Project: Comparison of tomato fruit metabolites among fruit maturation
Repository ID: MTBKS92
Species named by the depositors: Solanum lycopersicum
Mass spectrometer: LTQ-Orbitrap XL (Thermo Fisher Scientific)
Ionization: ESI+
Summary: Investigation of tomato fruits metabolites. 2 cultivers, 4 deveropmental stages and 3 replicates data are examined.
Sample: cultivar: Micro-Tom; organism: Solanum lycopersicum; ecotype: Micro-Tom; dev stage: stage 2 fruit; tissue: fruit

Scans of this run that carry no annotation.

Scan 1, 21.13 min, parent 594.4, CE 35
{"mz": [577.0, 576.1],
 "intensity": [0.27, 1.00]}

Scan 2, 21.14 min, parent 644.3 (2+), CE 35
{"mz": [815.0, 813.9, 754.2, 635.2, 619.0, 593.0, 592.0, 456.3, 324.7, 295.6, 294.5],
 "intensity": [1.00, 0.54, 0.04, 0.04, 0.04, 0.08, 0.09, 0.18, 0.04, 0.04, 0.12]}

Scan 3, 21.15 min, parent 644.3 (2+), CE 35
{"mz": [816.1, 815.0, 814.0, 644.2, 593.1, 591.9, 554.2, 553.6, 457.4, 456.3, 436.4, 324.4, 295.7, 294.6],
 "intensity": [0.29, 1.00, 0.48, 0.05, 0.10, 0.08, 0.05, 0.03, 0.07, 0.15, 0.03, 0.06, 0.03, 0.12]}

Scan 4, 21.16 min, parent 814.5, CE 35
{"mz": [755.1, 754.0, 652.0, 633.9],
 "intensity": [0.37, 1.00, 0.05, 0.08]}

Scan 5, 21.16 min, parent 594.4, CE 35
{"mz": [577.0, 576.0],
 "intensity": [0.26, 1.00]}

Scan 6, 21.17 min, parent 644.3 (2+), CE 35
{"mz": [947.0, 815.0, 813.8, 755.4, 653.1, 644.0, 634.9, 627.0, 593.1, 592.1, 562.2, 485.7, 457.3, 456.3, 324.3, 294.6],
 "intensity": [0.03, 1.00, 0.42, 0.05, 0.03, 0.37, 0.04, 0.05, 0.05, 0.16, 0.04, 0.03, 0.04, 0.12, 0.06, 0.13]}

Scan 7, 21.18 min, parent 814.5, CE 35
{"mz": [755.0, 754.1, 652.0, 633.9],
 "intensity": [0.38, 1.00, 0.05, 0.09]}

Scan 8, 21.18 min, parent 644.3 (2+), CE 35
{"mz": [816.0, 814.9, 814.1, 652.8, 635.3, 626.6, 593.1, 592.1, 553.8, 457.5, 456.3, 436.3, 324.5, 295.5, 294.6],
 "intensity": [0.08, 1.00, 0.67, 0.04, 0.05, 0.04, 0.08, 0.07, 0.06, 0.07, 0.20, 0.04, 0.07, 0.06, 0.13]}

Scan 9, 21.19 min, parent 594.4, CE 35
{"mz": [576.9, 576.1],
 "intensity": [0.33, 1.00]}

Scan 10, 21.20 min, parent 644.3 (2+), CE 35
{"mz": [814.9, 814.0, 753.9, 635.3, 634.0, 626.6, 608.8, 604.3, 593.0, 592.1, 581.0, 571.8, 563.5, 492.1, 455.8, 406.9, 368.3, 294.6],
 "intensity": [1.00, 0.97, 0.09, 0.04, 0.13, 0.47, 0.09, 0.11, 0.13, 0.11, 0.08, 0.05, 0.06, 0.05, 0.09, 0.05, 0.05, 0.09]}

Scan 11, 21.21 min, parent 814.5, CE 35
{"mz": [755.0, 754.0, 651.9, 633.8],
 "intensity": [0.36, 1.00, 0.04, 0.08]}

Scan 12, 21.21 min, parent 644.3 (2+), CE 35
{"mz": [816.1, 815.0, 814.0, 652.9, 646.1, 635.4, 626.7, 593.0, 592.1, 569.3, 553.8, 487.9, 486.7, 456.4, 436.6, 294.5],
 "intensity": [0.07, 1.00, 0.40, 0.07, 0.03, 0.07, 0.03, 0.08, 0.07, 0.03, 0.04, 0.06, 0.03, 0.10, 0.05, 0.09]}

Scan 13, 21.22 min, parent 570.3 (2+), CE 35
{"mz": [665.9, 570.7, 570.0, 560.7, 503.8, 479.6, 456.3, 455.7, 324.7, 294.6],
 "intensity": [1.00, 0.06, 0.10, 0.06, 0.11, 0.08, 0.22, 0.04, 0.04, 0.14]}

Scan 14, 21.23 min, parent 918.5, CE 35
{"mz": [918.1, 901.2, 900.2, 432.0],
 "intensity": [1.00, 0.04, 0.03, 0.01]}

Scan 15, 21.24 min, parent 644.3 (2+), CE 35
{"mz": [815.1, 814.0, 652.0, 639.6, 638.4, 627.6, 626.7, 625.0, 612.9, 558.9, 554.2, 528.6, 524.4, 464.8, 459.0, 456.4, 295.0, 278.7],
 "intensity": [1.00, 0.84, 0.09, 0.16, 0.10, 0.11, 0.14, 0.08, 0.07, 0.05, 0.08, 0.11, 0.06, 0.06, 0.06, 0.12, 0.14, 0.05]}

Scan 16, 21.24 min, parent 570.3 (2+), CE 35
{"mz": [666.9, 665.9, 570.1, 561.0, 503.8, 480.0, 479.3, 456.5, 455.8, 324.6, 294.6],
 "intensity": [0.04, 1.00, 0.14, 0.04, 0.12, 0.04, 0.04, 0.17, 0.05, 0.04, 0.16]}

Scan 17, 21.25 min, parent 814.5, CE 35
{"mz": [755.0, 754.0, 652.0, 633.9],
 "intensity": [0.35, 1.00, 0.05, 0.07]}

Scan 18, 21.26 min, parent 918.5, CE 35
{"mz": [918.1, 901.1, 900.1, 431.9],
 "intensity": [1.00, 0.05, 0.03, 0.01]}

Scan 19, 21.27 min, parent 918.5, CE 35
{"mz": [902.1, 901.1, 884.1, 883.4, 758.2, 757.4, 595.1, 594.0, 434.2, 433.1, 432.0, 415.0],
 "intensity": [1.00, 0.96, 0.04, 0.04, 0.04, 0.03, 0.08, 0.03, 0.04, 0.18, 0.16, 0.06]}

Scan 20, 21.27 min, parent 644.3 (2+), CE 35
{"mz": [815.0, 814.1, 635.2, 626.9, 599.0, 593.0, 592.3, 554.2, 552.1, 482.5, 456.4, 325.6, 295.6, 294.6],
 "intensity": [1.00, 0.52, 0.04, 0.07, 0.04, 0.05, 0.08, 0.04, 0.04, 0.03, 0.16, 0.05, 0.06, 0.12]}

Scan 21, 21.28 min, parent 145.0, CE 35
{"mz": [142.9, 134.9],
 "intensity": [0.69, 1.00]}

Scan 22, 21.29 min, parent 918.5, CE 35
{"mz": [901.1, 900.1, 432.0],
 "intensity": [1.00, 0.58, 0.31]}

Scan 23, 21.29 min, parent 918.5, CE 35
{"mz": [902.1, 901.1, 884.1, 757.1, 595.0, 434.0, 433.1, 432.0, 415.1],
 "intensity": [0.97, 1.00, 0.08, 0.05, 0.07, 0.03, 0.18, 0.11, 0.03]}

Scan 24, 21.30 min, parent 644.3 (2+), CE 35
{"mz": [815.0, 814.1, 755.0, 653.1, 652.0, 634.0, 626.7, 593.0, 591.9, 569.4, 553.7, 552.7, 457.2, 456.2, 324.6, 295.6, 294.6],
 "intensity": [1.00, 0.52, 0.04, 0.03, 0.06, 0.03, 0.10, 0.05, 0.07, 0.04, 0.07, 0.04, 0.07, 0.19, 0.05, 0.04, 0.11]}

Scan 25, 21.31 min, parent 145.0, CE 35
{"mz": [144.5],
 "intensity": [1.00]}

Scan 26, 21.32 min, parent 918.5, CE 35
{"mz": [901.2, 900.1, 432.1],
 "intensity": [1.00, 0.61, 0.22]}

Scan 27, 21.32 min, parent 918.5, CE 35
{"mz": [902.3, 901.1, 884.1, 883.2, 757.1, 596.1, 595.0, 594.1, 559.1, 434.1, 433.0, 432.0, 415.2],
 "intensity": [0.82, 1.00, 0.07, 0.06, 0.05, 0.03, 0.10, 0.05, 0.04, 0.05, 0.16, 0.12, 0.03]}

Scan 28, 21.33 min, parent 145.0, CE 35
{"mz": [125.9],
 "intensity": [1.00]}

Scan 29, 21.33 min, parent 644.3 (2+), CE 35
{"mz": [814.9, 813.9, 635.5, 593.1, 592.1, 569.5, 554.6, 553.9, 473.0, 457.4, 456.4, 455.6, 324.4, 294.7],
 "intensity": [1.00, 0.47, 0.07, 0.04, 0.08, 0.05, 0.06, 0.06, 0.04, 0.04, 0.16, 0.06, 0.06, 0.11]}

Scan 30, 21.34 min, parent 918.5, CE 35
{"mz": [901.1, 900.1, 432.0],
 "intensity": [1.00, 0.63, 0.27]}

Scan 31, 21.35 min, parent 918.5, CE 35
{"mz": [902.2, 901.2, 884.2, 883.2, 758.1, 595.1, 433.0, 432.1, 415.1, 414.0],
 "intensity": [1.00, 0.94, 0.12, 0.04, 0.03, 0.09, 0.10, 0.19, 0.05, 0.05]}

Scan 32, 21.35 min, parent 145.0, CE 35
{"mz": [144.5],
 "intensity": [1.00]}

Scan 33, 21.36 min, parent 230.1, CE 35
{"mz": [212.8],
 "intensity": [1.00]}

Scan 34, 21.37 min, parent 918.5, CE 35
{"mz": [901.2, 900.0, 433.0, 432.0],
 "intensity": [1.00, 0.54, 0.10, 0.20]}

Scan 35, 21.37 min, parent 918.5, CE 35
{"mz": [902.2, 901.1, 884.1, 757.2, 595.1, 594.0, 559.1, 433.1, 431.9, 415.1],
 "intensity": [1.00, 0.96, 0.05, 0.05, 0.09, 0.05, 0.03, 0.15, 0.12, 0.04]}

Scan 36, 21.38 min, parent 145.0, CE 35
{"mz": [143.1],
 "intensity": [1.00]}

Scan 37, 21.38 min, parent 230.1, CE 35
{"mz": [212.9],
 "intensity": [1.00]}

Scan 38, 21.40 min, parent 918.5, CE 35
{"mz": [918.1, 901.1, 900.2, 432.0],
 "intensity": [1.00, 0.05, 0.03, 0.01]}

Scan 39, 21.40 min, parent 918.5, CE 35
{"mz": [902.1, 901.1, 884.0, 883.2, 757.1, 595.1, 594.1, 433.1, 431.9, 415.0, 414.0],
 "intensity": [0.95, 1.00, 0.04, 0.04, 0.04, 0.08, 0.05, 0.23, 0.11, 0.07, 0.04]}

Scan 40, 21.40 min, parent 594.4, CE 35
{"mz": [594.0, 577.1, 576.0],
 "intensity": [1.00, 0.03, 0.07]}

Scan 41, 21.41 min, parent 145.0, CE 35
{"mz": [144.5],
 "intensity": [1.00]}

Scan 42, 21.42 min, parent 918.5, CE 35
{"mz": [901.2, 900.1, 432.0, 414.0],
 "intensity": [1.00, 0.60, 0.27, 0.12]}

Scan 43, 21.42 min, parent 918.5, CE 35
{"mz": [902.1, 901.1, 884.2, 883.2, 595.0, 433.0, 432.0, 414.9, 413.9],
 "intensity": [0.99, 1.00, 0.08, 0.06, 0.06, 0.16, 0.10, 0.05, 0.07]}

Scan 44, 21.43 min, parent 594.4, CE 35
{"mz": [577.0, 576.0],
 "intensity": [0.53, 1.00]}

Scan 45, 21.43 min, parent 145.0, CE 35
{"mz": [144.6],
 "intensity": [1.00]}

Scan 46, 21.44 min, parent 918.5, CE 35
{"mz": [901.1, 900.2, 432.0],
 "intensity": [1.00, 0.63, 0.22]}

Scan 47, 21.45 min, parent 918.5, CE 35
{"mz": [902.1, 901.1, 884.2, 883.0, 757.2, 595.1, 558.6, 434.0, 433.2, 432.1, 415.0, 414.2, 396.0],
 "intensity": [1.00, 0.97, 0.06, 0.04, 0.09, 0.07, 0.03, 0.04, 0.19, 0.18, 0.06, 0.08, 0.03]}

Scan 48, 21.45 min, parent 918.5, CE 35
{"mz": [903.2, 902.1, 885.1, 883.9, 596.1, 595.1, 433.9, 433.0, 431.9, 416.1, 413.9],
 "intensity": [1.00, 0.95, 0.07, 0.04, 0.06, 0.03, 0.09, 0.23, 0.15, 0.05, 0.03]}

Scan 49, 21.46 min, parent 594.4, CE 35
{"mz": [594.0, 577.0, 576.1],
 "intensity": [1.00, 0.01, 0.03]}

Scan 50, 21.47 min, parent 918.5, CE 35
{"mz": [901.1, 900.1, 882.9, 432.0],
 "intensity": [1.00, 0.45, 0.10, 0.25]}

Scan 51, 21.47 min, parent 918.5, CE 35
{"mz": [902.2, 901.1, 884.2, 883.3, 757.1, 595.0, 594.0, 433.1, 432.0, 415.2, 413.9],
 "intensity": [1.00, 0.94, 0.09, 0.05, 0.05, 0.09, 0.04, 0.17, 0.14, 0.06, 0.05]}

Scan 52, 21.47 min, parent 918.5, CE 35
{"mz": [903.1, 902.1, 901.0, 885.2, 884.1, 758.2, 596.2, 595.2, 434.0, 433.0, 431.9, 415.0],
 "intensity": [0.88, 1.00, 0.03, 0.06, 0.05, 0.04, 0.05, 0.03, 0.07, 0.17, 0.15, 0.06]}

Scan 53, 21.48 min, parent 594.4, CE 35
{"mz": [594.1, 577.1, 576.0],
 "intensity": [1.00, 0.01, 0.01]}

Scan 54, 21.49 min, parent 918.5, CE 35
{"mz": [918.1, 901.1, 900.1, 432.0],
 "intensity": [1.00, 0.05, 0.04, 0.01]}

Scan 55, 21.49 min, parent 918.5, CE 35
{"mz": [902.1, 901.1, 884.3, 883.2, 757.2, 596.1, 595.0, 594.2, 433.0, 431.9, 415.0],
 "intensity": [1.00, 1.00, 0.06, 0.05, 0.05, 0.04, 0.06, 0.04, 0.21, 0.14, 0.08]}

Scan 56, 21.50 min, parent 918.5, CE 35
{"mz": [903.2, 902.1, 885.1, 884.3, 758.1, 595.9, 434.0, 433.0, 432.3, 415.1, 413.9],
 "intensity": [0.75, 1.00, 0.06, 0.04, 0.03, 0.04, 0.13, 0.12, 0.09, 0.06, 0.04]}

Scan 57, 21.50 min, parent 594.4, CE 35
{"mz": [577.0, 576.0],
 "intensity": [1.00, 0.80]}

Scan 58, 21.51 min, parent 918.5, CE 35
{"mz": [918.1, 901.2, 900.1, 432.0],
 "intensity": [1.00, 0.05, 0.03, 0.01]}

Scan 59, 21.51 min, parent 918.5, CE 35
{"mz": [902.2, 901.1, 884.1, 883.2, 757.2, 595.1, 594.1, 577.1, 433.9, 433.1, 432.0, 415.1, 413.9],
 "intensity": [1.00, 0.80, 0.05, 0.06, 0.05, 0.11, 0.06, 0.03, 0.05, 0.22, 0.15, 0.06, 0.05]}

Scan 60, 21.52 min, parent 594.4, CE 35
{"mz": [594.0, 577.0],
 "intensity": [1.00, 0.01]}

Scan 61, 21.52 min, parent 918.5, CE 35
{"mz": [903.2, 902.2, 901.6, 885.2, 883.9, 596.0, 595.1, 434.0, 433.0, 431.9, 414.9, 414.0],
 "intensity": [0.91, 1.00, 0.14, 0.09, 0.04, 0.09, 0.03, 0.08, 0.12, 0.13, 0.06, 0.05]}

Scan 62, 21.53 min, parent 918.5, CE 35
{"mz": [918.1, 901.2, 900.1, 883.2, 432.0],
 "intensity": [1.00, 0.06, 0.03, 0.01, 0.01]}

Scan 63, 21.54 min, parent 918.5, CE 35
{"mz": [902.2, 901.1, 884.2, 883.3, 757.1, 594.9, 594.0, 433.9, 433.0, 432.0, 415.0],
 "intensity": [0.83, 1.00, 0.07, 0.04, 0.04, 0.07, 0.05, 0.04, 0.19, 0.13, 0.07]}

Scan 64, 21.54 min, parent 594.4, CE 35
{"mz": [576.2],
 "intensity": [1.00]}

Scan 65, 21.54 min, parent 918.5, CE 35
{"mz": [903.2, 902.1, 885.2, 884.2, 758.2, 596.0, 595.0, 433.9, 432.9, 432.0, 416.0, 415.1, 413.9],
 "intensity": [0.96, 1.00, 0.08, 0.07, 0.04, 0.04, 0.06, 0.10, 0.13, 0.14, 0.05, 0.04, 0.05]}

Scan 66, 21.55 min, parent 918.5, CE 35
{"mz": [918.1, 901.1, 900.3, 432.0],
 "intensity": [1.00, 0.04, 0.04, 0.01]}

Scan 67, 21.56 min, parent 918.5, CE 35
{"mz": [902.1, 901.1, 884.0, 883.2, 757.1, 595.0, 559.2, 433.1, 431.9, 416.2, 415.2, 414.2],
 "intensity": [1.00, 0.93, 0.04, 0.04, 0.04, 0.09, 0.03, 0.27, 0.10, 0.03, 0.07, 0.05]}

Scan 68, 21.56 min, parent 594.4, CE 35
{"mz": [594.1],
 "intensity": [1.00]}

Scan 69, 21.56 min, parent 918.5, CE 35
{"mz": [903.2, 902.1, 885.1, 884.2, 596.2, 433.9, 432.9, 431.9, 416.1, 415.0, 414.0],
 "intensity": [0.75, 1.00, 0.06, 0.04, 0.07, 0.07, 0.13, 0.07, 0.03, 0.05, 0.05]}

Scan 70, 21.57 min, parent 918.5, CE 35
{"mz": [901.1, 900.1, 432.0],
 "intensity": [1.00, 0.65, 0.24]}

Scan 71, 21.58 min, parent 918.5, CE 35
{"mz": [902.2, 901.1, 900.5, 884.0, 883.1, 757.1, 595.0, 558.7, 433.0, 432.0, 415.0, 413.9],
 "intensity": [1.00, 0.87, 0.06, 0.08, 0.04, 0.05, 0.04, 0.04, 0.24, 0.16, 0.06, 0.04]}

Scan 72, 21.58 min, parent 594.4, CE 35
{"mz": [594.0, 577.1],
 "intensity": [1.00, 0.01]}

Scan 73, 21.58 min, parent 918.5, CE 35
{"mz": [903.1, 902.1, 885.1, 596.1, 595.2, 559.1, 434.1, 433.0, 431.9, 416.2, 414.0],
 "intensity": [0.73, 1.00, 0.07, 0.05, 0.03, 0.03, 0.09, 0.20, 0.10, 0.03, 0.05]}

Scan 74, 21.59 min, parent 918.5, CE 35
{"mz": [901.2, 900.1, 432.0],
 "intensity": [1.00, 0.64, 0.22]}
